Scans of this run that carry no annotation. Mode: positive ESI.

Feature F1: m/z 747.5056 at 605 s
mass/charge	INTENSITY
184.0515	0.02
205.0670	0.07
223.0793	0.03
233.0628	0.06
251.0762	0.25
252.0789	0.03
269.0888	0.17
270.0932	0.03
308.1382	0.03
325.2029	0.03
469.2682	0.02
572.3959	0.04
575.3557	0.07
581.4565	0.02
612.5007	0.12
613.4949	0.05
632.4108	0.02
635.3735	0.05
636.3889	0.02
684.5267	0.05
685.5167	0.03
687.4836	0.18
688.4850	0.06
689.4998	0.02
713.4717	0.04
744.5413	0.37
745.5449	0.29
747.5052	1.00

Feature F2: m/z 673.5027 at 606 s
mass/charge	INTENSITY
303.2207	0.07
317.2363	0.09
355.2163	0.14
356.2187	0.04
357.2313	0.85
358.2334	0.21
359.2379	0.03
416.2500	0.02
611.4648	0.10
612.4727	0.05
613.4798	1.00
614.4827	0.41
615.4856	0.07
671.4850	0.09
671.5433	0.02
673.5031	0.45

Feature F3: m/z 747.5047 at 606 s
mass/charge	INTENSITY
147.0932	0.02
187.0529	0.02
189.0690	0.02
205.0678	0.05
223.0793	0.04
233.0626	0.08
251.0769	0.18
252.0818	0.03
269.0885	0.26
270.0948	0.03
290.1261	0.02
305.1599	0.02
308.1359	0.02
463.2296	0.02
572.3901	0.03
575.3557	0.07
612.5006	0.03
632.4105	0.03
635.3807	0.03
684.5235	0.07
685.5284	0.02
687.4859	0.16
688.4827	0.07
689.4897	0.02
713.4792	0.03
744.5389	0.35
745.5475	0.22
747.5042	1.00

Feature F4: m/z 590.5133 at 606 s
mass/charge	INTENSITY
95.0544	0.62
105.0410	0.26
109.0730	0.20
119.0566	0.33
131.0580	0.36
133.0767	0.25
145.0768	0.60
147.0932	0.25
149.1084	0.21
159.0919	0.36
161.1088	0.29
175.1257	0.40
179.1572	0.19
187.1283	0.30
257.2122	0.67
274.2397	0.45
275.2231	0.32
280.2501	1.00
281.2525	0.28
285.2060	0.21
303.2175	0.60
317.2382	0.57
337.2622	0.19
554.5015	0.33
555.4936	0.19
587.4606	0.45
587.5479	0.56
588.4684	0.62

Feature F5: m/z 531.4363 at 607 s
mass/charge	INTENSITY
81.0378	0.02
109.0714	0.02
123.0150	0.02
123.0539	0.02
237.1522	0.01
253.1363	0.02
275.1832	0.01
391.1883	0.01
403.3050	0.03
427.3119	0.03
513.3641	0.03
528.4082	0.08
529.2147	0.02
529.3714	0.04
529.4127	0.10
531.4354	1.00

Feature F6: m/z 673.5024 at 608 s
mass/charge	INTENSITY
133.0732	0.02
291.2209	0.02
303.2213	0.09
317.2362	0.08
339.1840	0.02
352.2520	0.05
353.2601	0.02
355.2146	0.19
356.2170	0.04
357.2315	1.00
358.2352	0.23
359.2428	0.02
415.2391	0.03
416.2520	0.17
417.2542	0.09
418.2588	0.04
489.3628	0.03
611.4643	0.17
612.4722	0.08
613.4799	1.00
614.4827	0.54
615.4856	0.09
670.4824	0.04
670.5690	0.03
671.4880	0.26
673.5018	0.64

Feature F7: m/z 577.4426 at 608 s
mass/charge	INTENSITY
237.1320	0.01
295.1760	0.09
296.1813	0.01
323.1881	0.01
325.2036	0.01
519.4379	0.01
535.3951	0.02
536.4002	0.01
574.4464	0.01
574.4938	0.01
575.4105	0.02
575.4619	0.02
577.4423	1.00

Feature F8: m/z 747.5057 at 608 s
mass/charge	INTENSITY
205.0650	0.05
207.0833	0.02
223.0797	0.05
233.0654	0.08
251.0751	0.28
252.0796	0.04
269.0885	0.27
270.0924	0.04
308.1376	0.07
460.2583	0.02
463.2251	0.03
479.2631	0.02
572.3857	0.06
575.3562	0.05
576.3582	0.02
576.4974	0.03
627.4669	0.03
632.4171	0.03
635.3809	0.03
636.3782	0.02
684.5184	0.10
685.5251	0.04
687.4802	0.17
688.4832	0.07
689.5007	0.02
744.5403	0.56
745.5427	0.40
747.5042	1.00

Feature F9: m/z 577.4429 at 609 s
mass/charge	INTENSITY
237.1310	0.02
295.1746	0.11
296.1788	0.02
323.1861	0.02
325.2019	0.02
519.4371	0.01
535.3971	0.02
536.4038	0.01
574.4498	0.01
575.4094	0.03
575.4616	0.04
577.4420	1.00

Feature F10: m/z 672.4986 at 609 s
mass/charge	INTENSITY
352.2511	0.18
353.2564	0.05
355.2153	0.06
357.2316	0.04
415.2397	0.03
416.2533	1.00
417.2558	0.26
418.2547	0.06
611.4655	0.02
613.4807	0.03
672.4958	0.08

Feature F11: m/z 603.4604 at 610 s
mass/charge	INTENSITY
93.0381	0.05
119.0570	0.09
145.0774	0.09
147.0925	0.45
148.0987	0.07
153.0311	0.07
155.0471	0.12
159.0934	0.08
161.1096	0.30
169.0653	0.07
171.0947	0.05
173.1115	0.06
193.1030	0.06
207.0820	0.05
209.1008	0.08
221.0993	0.10
223.1166	0.08
227.1625	0.08
233.0987	0.05
241.1071	0.05
255.1587	0.12
315.1842	0.57
316.1867	0.11
347.2127	1.00
348.2173	0.20
600.4691	0.15
601.4778	0.25
601.5587	0.05

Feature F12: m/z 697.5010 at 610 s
mass/charge	INTENSITY
108.0183	0.19
121.0753	0.03
133.0747	0.04
135.0904	0.08
163.1236	0.04
189.1416	0.05
205.1420	0.03
231.1576	0.05
234.1686	0.03
248.1852	0.27
249.1883	0.05
274.2014	0.08
287.2239	0.10
294.1763	0.03
312.1882	0.16
330.2691	0.33
331.2720	0.08
381.2320	1.00
382.2362	0.25
383.2387	0.04
394.2722	0.05
637.4801	0.95
638.4841	0.40
639.4885	0.10
694.5369	0.06
695.4932	0.05
695.5392	0.06
697.4998	0.56

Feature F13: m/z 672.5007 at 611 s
mass/charge	INTENSITY
352.2521	0.19
353.2555	0.05
416.2532	1.00
417.2568	0.28
418.2538	0.06
672.5013	0.03

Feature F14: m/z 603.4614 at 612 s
mass/charge	INTENSITY
107.0568	0.08
119.0578	0.10
145.0760	0.05
147.0922	0.20
153.0297	0.04
157.0797	0.05
159.0946	0.06
161.0727	0.04
161.1099	0.04
173.1084	0.04
189.1099	0.05
221.0977	0.05
255.1620	0.07
289.1979	0.06
315.1826	0.11
327.2203	0.05
344.2148	0.05
345.2319	0.23
346.2347	0.05
347.2140	0.19
348.2176	0.05
500.3693	0.07
505.3845	0.04
543.4294	0.04
600.4677	0.27
601.4792	1.00
601.5449	0.15
603.4685	0.24

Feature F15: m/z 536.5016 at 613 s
mass/charge	INTENSITY
94.0336	0.03
250.2374	0.08
256.2490	0.04
262.2387	1.00
263.2420	0.22
264.2466	0.02
280.2505	0.19
281.2535	0.04
518.4910	0.04

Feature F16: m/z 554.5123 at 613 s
mass/charge	INTENSITY
95.0153	0.11
95.0543	0.15
109.0714	0.16
135.0898	0.11
151.0893	0.14
235.1882	0.21
252.2176	0.34
266.2692	0.43
267.2735	0.11
279.1516	0.11
284.2829	0.45
294.2410	0.15
297.1739	0.22
298.2631	0.11
299.1866	0.16
509.4319	0.13
518.4938	1.00
519.4915	0.33
536.4398	0.12
536.5016	0.97
537.5071	0.68
538.5126	0.16
540.4678	0.16
551.4073	0.12
551.4569	0.14
551.6275	0.80
552.4313	0.19
552.6113	0.30

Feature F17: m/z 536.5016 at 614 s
mass/charge	INTENSITY
94.0339	0.03
250.2379	0.08
256.2489	0.04
262.2388	1.00
263.2423	0.21
280.2507	0.17
281.2545	0.04
518.4908	0.03

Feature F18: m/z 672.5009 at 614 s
mass/charge	INTENSITY
352.2524	0.27
353.2560	0.07
416.2532	1.00
417.2566	0.27
418.2536	0.06
672.5005	0.19

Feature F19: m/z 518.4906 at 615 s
mass/charge	INTENSITY
94.0336	0.03
250.2371	0.08
256.2484	0.04
262.2386	1.00
263.2420	0.17
280.2505	0.18
281.2534	0.05

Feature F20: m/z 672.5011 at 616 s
mass/charge	INTENSITY
218.1346	0.02
352.2520	0.31
353.2557	0.08
416.2530	1.00
417.2564	0.28
418.2545	0.07
672.4993	0.17

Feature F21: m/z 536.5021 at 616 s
mass/charge	INTENSITY
94.0334	0.04
245.2110	0.02
250.2376	0.10
256.2498	0.05
262.2388	1.00
263.2419	0.21
280.2503	0.22
281.2534	0.04
518.4925	0.02

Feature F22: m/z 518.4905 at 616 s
mass/charge	INTENSITY
67.0191	0.03
91.0224	0.03
94.0334	0.04
95.0532	0.02
119.0602	0.02
122.0674	0.03
133.0751	0.03
140.0831	0.02
149.0738	0.03
161.1164	0.03
250.2375	0.07
256.2518	0.06
262.2383	1.00
263.2438	0.19
264.2443	0.03
280.2157	0.03
280.2508	0.20
281.2508	0.06
500.4775	0.04
515.3537	0.04
515.4069	0.04
516.4056	0.02

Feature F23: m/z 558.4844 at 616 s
mass/charge	INTENSITY
107.0545	0.05
119.0611	0.03
123.0146	0.04
145.0764	0.04
147.0927	0.07
157.0788	0.04
159.0928	0.04
161.1115	0.03
171.0962	0.04
173.1088	0.05
177.0722	0.04
185.1118	0.06
196.0751	0.13
211.1267	0.05
221.1148	0.03
223.1313	0.04
225.1485	0.04
253.1811	0.08
276.2203	0.13
281.1754	0.08
283.1927	0.05
299.1865	0.07
301.2037	0.04
305.2347	0.04
537.5015	0.05
555.4426	0.08
556.4284	0.08
558.4819	1.00

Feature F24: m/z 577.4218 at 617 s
mass/charge	INTENSITY
321.1714	0.11
322.1754	0.02
323.1842	0.01
325.2035	0.01
339.1821	0.03
340.1855	0.01
575.4597	0.02
577.4216	1.00

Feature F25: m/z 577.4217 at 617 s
mass/charge	INTENSITY
299.1492	0.01
321.1717	0.15
322.1767	0.03
323.1856	0.02
325.2047	0.01
339.1821	0.03
340.1861	0.01
574.4511	0.01
575.4614	0.02
577.4218	1.00

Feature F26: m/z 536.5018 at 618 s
mass/charge	INTENSITY
94.0327	0.02
95.0553	0.02
245.2096	0.03
250.2378	0.07
256.2479	0.05
262.2386	1.00
263.2420	0.19
264.2466	0.03
280.2507	0.16
281.1952	0.02
281.2538	0.03
282.2662	0.06
299.0497	0.04
518.4901	0.03
533.4541	0.04
533.4960	0.02
534.4523	0.03

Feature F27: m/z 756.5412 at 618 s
mass/charge	INTENSITY
184.0537	0.01
256.1185	0.02
262.2394	0.02
274.1298	0.04
302.1299	0.03
320.1392	0.06
471.3325	0.03
472.3299	0.02
496.2949	0.02
497.3081	0.05
498.3075	0.04
499.3053	0.02
499.3738	0.02
532.2873	0.02
584.3931	0.06
585.3963	0.02
644.4110	0.09
645.4227	0.02
667.4896	0.02
696.5225	0.09
697.5226	0.05
698.5358	0.02
700.4901	0.01
721.4757	0.04
752.5411	0.13
753.5449	0.56
754.5405	0.11
756.5414	1.00

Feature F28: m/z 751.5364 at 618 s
mass/charge	INTENSITY
239.2183	0.01
262.2403	0.01
274.1316	0.01
313.2655	0.01
320.1396	0.01
469.2725	0.01
495.2904	0.05
496.2985	0.01
497.3060	0.15
498.3102	0.05
499.3112	0.01
584.3907	0.01
667.4858	0.01
689.5048	0.01
696.5207	0.01
748.5392	0.01
749.5542	0.04
751.5358	1.00

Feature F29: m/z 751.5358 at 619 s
mass/charge	INTENSITY
91.0067	0.01
145.0248	0.01
157.0752	0.01
239.2191	0.01
243.0651	0.01
262.2386	0.01
311.2488	0.01
313.2629	0.02
314.2661	0.01
320.1390	0.01
469.2596	0.01
475.3283	0.01
495.2910	0.08
496.2964	0.02
497.3048	0.15
498.3084	0.05
499.3115	0.01
523.3208	0.01
584.3937	0.01
644.4247	0.01
696.5187	0.01
748.5497	0.01
749.5537	0.04
751.5353	1.00

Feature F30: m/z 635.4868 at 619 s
mass/charge	INTENSITY
99.0139	0.01
350.2395	0.01
353.2213	0.07
354.2235	0.02
355.2263	0.01
383.1398	0.04
593.4430	0.02
632.4866	0.01
633.4548	0.01
633.4953	0.01
635.4869	1.00

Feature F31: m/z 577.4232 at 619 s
mass/charge	INTENSITY
95.0551	0.02
107.0552	0.03
121.0717	0.03
123.0909	0.02
131.0586	0.02
171.0950	0.02
187.1283	0.02
196.0756	0.15
197.0764	0.02
217.1793	0.02
231.1545	0.02
299.1478	0.04
301.2050	0.03
319.1984	0.02
321.1706	0.19
322.1780	0.06
323.1872	0.22
324.1945	0.06
325.2015	0.07
327.2193	0.02
339.1879	0.02
340.1747	0.02
463.2994	0.05
574.4517	0.07
575.2960	0.02
575.4293	0.23
575.4633	0.15
577.4210	1.00

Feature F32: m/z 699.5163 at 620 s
mass/charge	INTENSITY
95.0504	0.04
137.1073	0.04
239.1659	0.04
289.1629	0.04
297.2081	0.05
313.1691	0.04
383.1351	0.08
383.2489	0.42
384.2549	0.12
416.2469	0.06
419.2458	0.05
440.2685	0.04
444.2498	1.00
445.2519	0.34
446.2508	0.05
447.2819	0.15
448.2830	0.07
529.4240	0.04
557.4167	0.05
639.3903	0.10
639.4948	0.36
640.3835	0.04
640.5007	0.18
641.5114	0.06
683.5264	0.11
696.5396	0.15
697.4349	0.04
697.5258	0.20

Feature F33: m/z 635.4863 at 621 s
mass/charge	INTENSITY
84.9955	0.01
142.9155	0.01
147.0940	0.01
157.0757	0.01
295.1736	0.01
296.1799	0.01
305.1599	0.01
311.1686	0.01
321.1695	0.01
327.2198	0.01
353.1778	0.01
353.2213	0.10
354.2227	0.02
379.2713	0.01
383.1374	0.10
383.2502	0.01
384.1430	0.01
531.4220	0.01
575.4240	0.01
575.4824	0.01
593.4466	0.02
594.4422	0.01
632.4370	0.01
632.4955	0.03
633.3462	0.01
633.4504	0.02
633.5004	0.03
635.4857	1.00

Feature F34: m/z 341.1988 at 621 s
mass/charge	INTENSITY
155.1222	0.07
183.0362	0.06
187.1255	0.06
209.0571	0.05
209.1161	0.05
339.1838	0.15
341.1992	1.00

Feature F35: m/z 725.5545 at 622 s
mass/charge	INTENSITY
104.0770	0.01
149.1060	0.02
279.1041	0.01
343.1729	0.01
361.2594	0.02
383.3565	0.01
397.2247	0.01
419.2464	0.03
420.2548	0.05
469.3082	0.34
470.3146	0.06
471.3116	0.02
489.3499	0.02
558.4863	0.02
587.5431	0.01
593.5129	0.02
657.5103	0.02
661.5410	0.01
663.4592	0.02
665.4954	0.01
685.4369	0.05
687.4463	0.02
722.4871	0.02
722.5418	0.04
722.7196	0.01
723.4616	0.01
723.5454	0.06
725.5551	1.00

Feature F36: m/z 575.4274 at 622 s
mass/charge	INTENSITY
95.0549	0.01
105.0400	0.01
109.0748	0.01
111.0507	0.01
147.0950	0.01
151.0509	0.01
171.0956	0.01
177.1486	0.01
181.0612	0.01
191.0072	0.02
275.1771	0.01
310.3364	0.01
317.1974	0.01
320.2483	0.01
321.1680	0.01
323.1877	0.03
333.1576	0.01
351.1692	0.05
463.2992	0.22
464.3035	0.08
465.3067	0.02
512.4311	0.01
515.4504	0.01
572.4365	0.02
572.4993	0.02
573.3862	0.03
573.4500	0.04
575.4267	1.00

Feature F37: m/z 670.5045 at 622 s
mass/charge	INTENSITY
105.0400	0.01
107.0573	0.01
121.0723	0.01
147.9901	0.02
259.1172	0.01
334.1234	0.01
352.2530	0.05
381.3444	0.01
385.2239	0.02
414.2911	0.02
416.2529	0.13
417.2534	0.03
417.3006	0.01
428.2362	0.02
446.2481	0.09
447.2534	0.01
542.4822	0.02
543.4885	0.01
558.3738	0.19
559.3795	0.07
560.3846	0.01
560.5018	0.01
611.4685	0.03
612.4637	0.01
667.5146	0.06
668.5292	0.04
668.5758	0.04
670.5040	1.00

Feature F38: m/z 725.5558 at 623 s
mass/charge	INTENSITY
95.0559	0.02
159.0927	0.01
213.1444	0.01
277.1635	0.01
311.2591	0.01
338.2627	0.01
343.1781	0.04
359.2128	0.01
361.2578	0.01
389.2924	0.01
419.2450	0.03
420.2527	0.02
421.2553	0.01
469.3095	0.34
470.3174	0.11
471.3086	0.02
489.3505	0.02
575.4239	0.01
593.5103	0.02
661.5373	0.01
664.4780	0.01
667.5131	0.01
685.4380	0.03
686.4279	0.02
722.5242	0.04
723.4744	0.01
723.5521	0.04
725.5562	1.00

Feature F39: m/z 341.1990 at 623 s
mass/charge	INTENSITY
149.1086	0.06
209.0574	0.16
339.1844	0.16
341.1979	1.00

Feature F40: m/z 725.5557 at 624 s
mass/charge	INTENSITY
337.2566	0.01
343.1779	0.02
361.2610	0.01
419.2482	0.01
420.2547	0.01
469.3101	0.41
470.3133	0.12
471.3182	0.02
593.5164	0.02
654.5549	0.01
685.4429	0.01
686.4387	0.01
722.5288	0.02
723.4595	0.01
723.5396	0.03
725.5568	1.00

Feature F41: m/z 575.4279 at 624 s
mass/charge	INTENSITY
105.0384	0.03
107.0578	0.05
109.0745	0.03
133.0757	0.03
135.0537	0.03
135.0947	0.02
175.1258	0.03
191.0051	0.02
286.2285	0.02
289.1691	0.02
317.1993	0.10
319.1747	0.03
319.2569	0.02
321.1669	0.03
321.2263	0.05
323.1859	0.08
339.1774	0.03
351.1663	0.06
463.2982	0.29
464.3009	0.06
513.4266	0.03
572.4163	0.02
572.4982	0.18
573.2975	0.03
573.4000	0.07
573.4498	0.27
573.4907	0.16
575.4261	1.00

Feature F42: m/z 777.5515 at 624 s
mass/charge	INTENSITY
109.0730	0.02
123.0896	0.02
159.0941	0.04
189.0683	0.02
201.1438	0.02
239.2221	0.03
314.2699	0.02
347.2474	0.03
377.3015	0.02
389.2966	0.02
401.1252	0.03
409.2727	0.02
475.3117	0.02
497.3076	0.13
498.3017	0.04
500.2377	0.04
521.3057	0.05
522.3197	0.02
615.4916	0.02
639.3881	0.06
641.5032	0.03
645.4324	0.02
773.5754	0.02
774.5632	0.07
774.6493	0.03
775.5463	0.12
775.6169	0.12
777.5509	1.00

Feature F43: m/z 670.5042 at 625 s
mass/charge	INTENSITY
99.0134	0.07
123.0902	0.06
135.0917	0.06
147.0937	0.13
151.0518	0.06
161.1095	0.09
163.1255	0.06
175.0912	0.10
352.2499	0.12
355.1794	0.21
355.2112	0.08
356.1834	0.08
384.2841	0.06
403.3018	0.06
416.2520	0.42
417.2577	0.11
417.3033	0.18
446.2547	0.06
450.3145	0.06
558.3787	0.19
559.3690	0.06
563.3629	0.06
622.0206	0.09
667.4232	0.08
667.5117	0.87
668.5193	0.40
668.5749	0.38
670.5027	1.00

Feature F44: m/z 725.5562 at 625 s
mass/charge	INTENSITY
104.0764	0.01
105.0396	0.01
337.2610	0.02
338.2634	0.01
419.2450	0.02
420.2481	0.02
469.3100	0.40
470.3145	0.11
471.3134	0.03
593.5132	0.02
594.5132	0.01
665.5142	0.01
685.4378	0.02
686.4467	0.02
722.5422	0.02
723.5444	0.03
725.5549	1.00

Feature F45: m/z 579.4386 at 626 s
mass/charge	INTENSITY
95.0524	0.02
107.0549	0.02
121.0733	0.03
131.0592	0.02
135.0913	0.02
145.0756	0.02
149.0721	0.01
161.1097	0.02
167.0453	0.01
171.0973	0.02
187.1272	0.02
297.1945	0.02
320.2471	0.03
321.1739	0.03
323.1877	0.12
324.1931	0.02
325.1564	0.01
325.2026	0.09
326.2052	0.02
327.1806	0.03
327.2171	0.02
464.3009	0.02
576.4285	0.08
576.4880	0.08
577.3544	0.02
577.4220	0.50
577.4729	0.12
579.4383	1.00

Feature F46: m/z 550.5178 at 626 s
mass/charge	INTENSITY
96.0495	0.03
133.0761	0.03
147.0929	0.02
256.2488	0.25
257.2510	0.03
259.2274	0.05
264.2562	0.04
276.2550	1.00
277.2592	0.19
294.2681	0.11
295.2692	0.04
352.3112	0.05
532.5040	0.03

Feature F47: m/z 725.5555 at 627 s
mass/charge	INTENSITY
337.2616	0.03
409.2626	0.01
469.3105	0.43
470.3130	0.13
471.3151	0.03
593.5104	0.03
665.5143	0.01
722.5560	0.02
723.5612	0.01
725.5554	1.00

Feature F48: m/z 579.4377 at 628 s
mass/charge	INTENSITY
81.0349	0.03
107.0575	0.06
119.0561	0.06
123.0882	0.05
133.0700	0.03
147.0941	0.06
159.0919	0.03
161.0763	0.03
175.1364	0.03
177.0985	0.03
187.1278	0.03
199.1266	0.03
201.1449	0.05
280.2476	0.04
284.2839	0.03
314.2515	0.03
321.1714	0.07
321.2245	0.05
323.1897	0.20
324.2201	0.03
325.2027	0.15
327.2163	0.04
339.1751	0.03
576.4120	0.12
576.4948	0.06
577.3099	0.04
577.4187	0.69
579.4384	1.00

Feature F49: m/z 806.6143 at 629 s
mass/charge	INTENSITY
803.6193	0.01
806.6143	1.00

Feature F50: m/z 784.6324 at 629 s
mass/charge	INTENSITY
133.0749	0.03
135.0916	0.03
147.0930	0.02
247.2256	0.04
259.2269	0.20
260.2301	0.03
276.2550	1.00
277.2596	0.24
278.2675	0.02
294.2669	0.13
295.2701	0.03
310.3008	0.02
328.3113	0.18
329.3128	0.03
366.3283	0.03
394.3631	0.06
406.3621	0.03
424.3731	0.18
425.3752	0.05
574.5549	0.03
586.5547	0.34
587.5584	0.17
588.5683	0.12
589.5737	0.05
604.5645	0.23
605.5696	0.10
766.6228	0.10
767.6238	0.06

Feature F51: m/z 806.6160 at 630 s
mass/charge	INTENSITY
496.3218	0.01
803.5928	0.01
804.6060	0.01
806.6149	1.00

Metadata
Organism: Sarcophyton trocheliophorum
MS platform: maXis
Preparation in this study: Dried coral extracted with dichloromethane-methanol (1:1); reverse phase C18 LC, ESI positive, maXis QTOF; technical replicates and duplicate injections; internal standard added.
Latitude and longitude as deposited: 7.31 N, 134.52 E
Method: C18 reverse phase, ESI positive, maXis
Setting: KB Channel
Material: soft coral crude extract
Extract: dichloromethane-methanol (1:1)
Project: Sarcophyton coral samples from Palau
Tags: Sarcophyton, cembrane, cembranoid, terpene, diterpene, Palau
